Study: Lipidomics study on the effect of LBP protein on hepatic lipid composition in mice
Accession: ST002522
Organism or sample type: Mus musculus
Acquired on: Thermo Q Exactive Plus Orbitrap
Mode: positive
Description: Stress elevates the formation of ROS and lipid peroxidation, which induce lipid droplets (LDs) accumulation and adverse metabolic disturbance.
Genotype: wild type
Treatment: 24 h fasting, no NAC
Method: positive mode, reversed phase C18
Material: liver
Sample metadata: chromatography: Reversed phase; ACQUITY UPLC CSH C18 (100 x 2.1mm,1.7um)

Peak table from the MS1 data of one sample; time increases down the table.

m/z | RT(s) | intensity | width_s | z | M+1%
780.550 | 731 | 1.1e6 | 17 | - | -
692.582 | 731 | 7.1e5 | 9 | - | -
920.767 | 731 | 6.5e5 | 17 | 1 | 76
793.555 | 731 | 6.5e5 | 19 | - | -
1316.091 | 731 | 6.1e5 | 5 | - | -
923.786 | 731 | 5.9e5 | 20 | - | -
944.756 | 731 | 5.3e5 | 11 | - | -
341.304 | 732 | 1.0e7 | 7 | 1 | 21
269.226 | 732 | 6.6e6 | 6 | 1 | 24
647.560 | 732 | 4.5e6 | 6 | 1 | 39
367.320 | 732 | 4.0e6 | 6 | 1 | 26
1290.073 | 732 | 3.0e6 | 6 | 1 | 89
748.584 | 732 | 2.7e6 | 7 | 1 | 40
692.618 | 732 | 2.3e6 | 7 | 1 | 44
721.717 | 732 | 1.3e6 | 7 | 1 | 39
263.236 | 732 | 9.6e5 | 7 | - | -
896.767 | 732 | 8.5e5 | 31 | - | -
682.540 | 732 | 5.3e5 | 14 | - | -
665.656 | 732 | 4.9e5 | 6 | - | -
842.661 | 733 | 6.1e6 | 8 | 1 | 55
566.549 | 733 | 3.4e6 | 6 | 1 | 44
1263.113 | 733 | 2.6e6 | 7 | - | -
796.581 | 733 | 1.2e6 | 7 | 1 | 58
264.268 | 733 | 1.2e6 | 11 | - | -
466.497 | 733 | 1.1e6 | 5 | - | -
707.701 | 733 | 1.1e6 | 8 | 1 | 45
738.623 | 733 | 7.5e5 | 6 | - | -
411.397 | 733 | 6.5e5 | 5 | - | -
678.650 | 733 | 6.0e5 | 5 | - | -
974.747 | 733 | 5.5e5 | 9 | - | -
809.584 | 733 | 5.4e5 | 32 | - | -
633.581 | 733 | 5.3e5 | 5 | - | -
506.471 | 734 | 7.1e6 | 6 | 1 | 40
695.701 | 734 | 2.9e6 | 6 | 1 | 47
1237.097 | 734 | 2.8e6 | 6 | 1 | 90
800.614 | 734 | 2.7e6 | 6 | 1 | 52
681.686 | 734 | 2.1e6 | 6 | 1 | 54
632.538 | 734 | 2.0e6 | 5 | 1 | 33
638.619 | 734 | 1.8e6 | 7 | - | -
558.559 | 734 | 1.2e6 | 5 | - | -
